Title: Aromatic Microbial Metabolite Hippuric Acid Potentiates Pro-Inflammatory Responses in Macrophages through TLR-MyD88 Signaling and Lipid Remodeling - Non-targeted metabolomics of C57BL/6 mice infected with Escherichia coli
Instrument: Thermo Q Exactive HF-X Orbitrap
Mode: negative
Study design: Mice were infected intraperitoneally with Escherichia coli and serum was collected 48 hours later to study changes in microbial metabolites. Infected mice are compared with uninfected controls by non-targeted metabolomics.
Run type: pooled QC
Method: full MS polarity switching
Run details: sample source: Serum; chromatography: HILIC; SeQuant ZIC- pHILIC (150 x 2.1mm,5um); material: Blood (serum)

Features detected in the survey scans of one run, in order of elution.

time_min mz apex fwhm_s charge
23.22 75.0087 1.8e6 9 -
23.22 76.9700 5.0e5 17 -
23.24 163.1129 9.1e5 15 -
23.26 121.0295 2.2e6 8 -
23.26 128.0353 4.6e5 47 -
23.28 143.1077 2.8e6 46 -
23.33 121.0295 2.2e6 9 -
23.35 75.0087 1.7e6 9 -
23.35 85.0295 6.9e5 23 -
23.37 116.9285 6.9e5 21 -
23.37 172.9579 5.9e5 30 -
23.43 166.9937 6.1e5 243 -
23.49 91.0221 2.7e6 10 -
23.49 115.0764 2.3e6 24 -
23.51 171.1391 1.6e6 38 -
23.51 85.0295 6.8e5 25 -
23.53 73.0295 1.0e6 6 -
23.53 154.0874 5.0e5 24 -
23.53 76.9701 4.9e5 8 -
23.55 75.0088 1.8e6 8 -
23.56 163.1129 9.0e5 12 -
23.60 115.0764 2.3e6 6 -
23.60 96.9698 7.7e5 34 -
23.62 91.0221 2.6e6 7 -
23.62 112.9856 2.5e6 5 -
23.62 75.0087 1.7e6 6 -
23.64 143.1077 3.0e6 6 -
23.64 171.1391 1.8e6 6 -
23.66 213.0154 3.7e5 53 -
23.68 91.0221 2.8e6 14 -
23.68 121.0295 2.4e6 23 -
23.68 87.0452 1.7e6 41 -
23.68 73.0295 1.1e6 8 -
23.68 163.1129 8.8e5 16 -
23.76 143.1077 2.9e6 21 -
23.76 115.0764 2.4e6 17 -
23.78 76.9700 4.7e5 23 -
23.83 73.0295 1.0e6 10 -
23.83 116.9285 6.2e5 15 -
23.85 112.9856 2.7e6 11 -
23.91 91.0221 2.7e6 15 -
23.93 138.0196 3.1e6 17 -
23.93 75.0087 1.8e6 11 -
23.93 89.0244 1.1e6 32 -
23.95 157.1234 2.8e6 21 -
23.95 163.1129 8.8e5 17 -
23.95 85.0295 7.0e5 9 -
23.99 101.0608 1.8e6 6 -
24.01 171.1391 1.6e6 36 -
24.02 213.0155 3.6e5 11 -
24.04 138.0197 3.1e6 15 -
24.04 143.1077 2.7e6 15 -
24.04 85.9996 3.9e5 93 -
24.06 129.0921 1.1e6 31 -
24.06 89.0245 9.9e5 13 -
24.10 91.0221 2.6e6 10 -
24.12 157.1234 2.8e6 15 -
24.12 112.9856 2.6e6 14 -
24.12 115.0764 2.3e6 17 -
24.12 121.0295 2.2e6 6 -
24.12 75.0088 1.8e6 25 -
24.12 116.9285 5.6e5 7 -
24.14 73.0295 1.1e6 31 -
24.18 96.9698 6.8e5 9 -
24.23 121.0295 2.2e6 7 -
24.25 89.0245 1.0e6 16 -
24.25 116.9285 5.7e5 16 -
24.27 112.9856 2.7e6 11 -
24.27 84.0091 1.6e6 11 -
24.27 95.9802 4.6e5 11 -
24.27 213.0155 4.2e5 17 -
24.35 143.1078 2.7e6 8 -
24.35 91.0221 2.5e6 8 -
24.37 163.1129 9.4e5 21 -
24.43 112.9856 2.7e6 11 -
24.46 121.0295 2.4e6 10 -
24.48 129.0921 1.1e6 22 -
24.48 116.9285 5.2e5 8 -
24.54 163.1129 8.6e5 8 -
24.54 76.9700 5.6e5 30 -
24.54 154.0874 5.0e5 72 -
24.58 143.1077 2.9e6 23 -
24.58 73.0295 1.1e6 20 -
24.58 185.1547 4.0e5 343 -
24.60 115.0764 2.2e6 10 -
24.69 112.9856 2.8e6 11 -
24.69 95.9802 4.5e5 28 -
24.71 91.0221 2.7e6 8 -
24.73 115.0764 2.2e6 10 -
24.73 169.0983 9.4e5 117 -
24.75 75.0087 1.8e6 8 -
24.75 135.9709 4.9e5 131 -
24.77 116.9285 5.2e5 6 -
24.79 73.0295 1.1e6 10 -
24.81 138.0196 3.1e6 33 -
24.81 157.1234 2.8e6 48 -
24.81 121.0294 2.3e6 13 -
24.81 75.0087 1.8e6 10 -
24.81 166.9937 6.0e5 54 -
24.83 112.9856 2.8e6 3 -
24.83 84.0091 1.6e6 57 -
24.85 89.0244 1.0e6 28 -
24.92 112.9856 2.7e6 5 -
24.92 171.1391 1.7e6 41 -
24.92 73.0295 1.0e6 15 -
24.92 163.1129 9.5e5 22 -
24.92 85.0295 7.9e5 86 -
24.94 138.0196 3.2e6 11 -
24.94 101.0608 1.8e6 54 -
24.94 76.9700 5.4e5 8 -
24.98 171.1391 1.8e6 7 -
25.00 121.0294 2.3e6 7 -
25.04 112.9856 2.7e6 7 -
25.06 87.0452 1.8e6 61 -
25.12 163.1129 9.3e5 14 -
25.12 116.9285 5.3e5 21 -
25.13 112.9856 2.6e6 6 -
25.13 169.0983 9.1e5 10 -
25.15 121.0295 2.3e6 13 -
25.15 199.1704 8.5e5 325 -
25.17 75.0088 1.8e6 15 -
25.17 89.0245 1.0e6 25 -
25.17 96.9697 7.5e5 59 -
25.17 85.9996 4.1e5 62 -
25.23 213.0154 3.9e5 59 -
25.29 135.9710 4.8e5 40 -
25.31 121.0295 2.3e6 8 -
25.31 76.9701 5.5e5 28 -
25.33 138.0197 2.9e6 5 -
25.33 115.0764 2.4e6 33 -
25.33 101.0608 1.8e6 11 -
25.33 169.0983 9.6e5 9 -
25.33 89.0245 9.3e5 5 -
25.34 73.0295 1.0e6 24 -
25.34 163.1130 9.3e5 13 -
25.34 172.9579 6.1e5 31 -
25.34 154.0874 5.5e5 55 -
25.38 112.9856 2.8e6 9 -
25.42 89.0245 1.0e6 5 -
25.44 116.9285 4.7e5 6 -
25.48 163.1129 8.9e5 11 -
25.50 138.0197 3.1e6 10 -
25.50 112.9856 2.7e6 11 -
25.50 121.0295 2.3e6 7 -
25.54 157.1234 2.9e6 33 -
25.54 91.0221 2.7e6 29 -
25.54 101.0608 1.9e6 26 -
25.54 116.9285 5.2e5 28 -
25.56 75.0088 1.9e6 17 -
25.67 163.1129 8.9e5 14 -
25.69 85.0295 6.9e5 18 -
25.71 115.0764 2.3e6 8 -
25.71 89.0244 1.0e6 30 -
25.73 112.9856 2.8e6 8 -
25.73 121.0295 2.2e6 8 -
25.73 95.9802 5.1e5 67 -
25.77 115.0764 2.2e6 8 -
25.77 73.0295 1.1e6 15 -
25.80 169.0983 1.2e6 26 -
25.80 139.0070 1.0e6 7 -
25.82 121.0295 2.2e6 7 -
25.84 138.0196 3.1e6 8 -
25.86 76.9700 5.4e5 17 -
25.88 115.0764 2.2e6 5 -
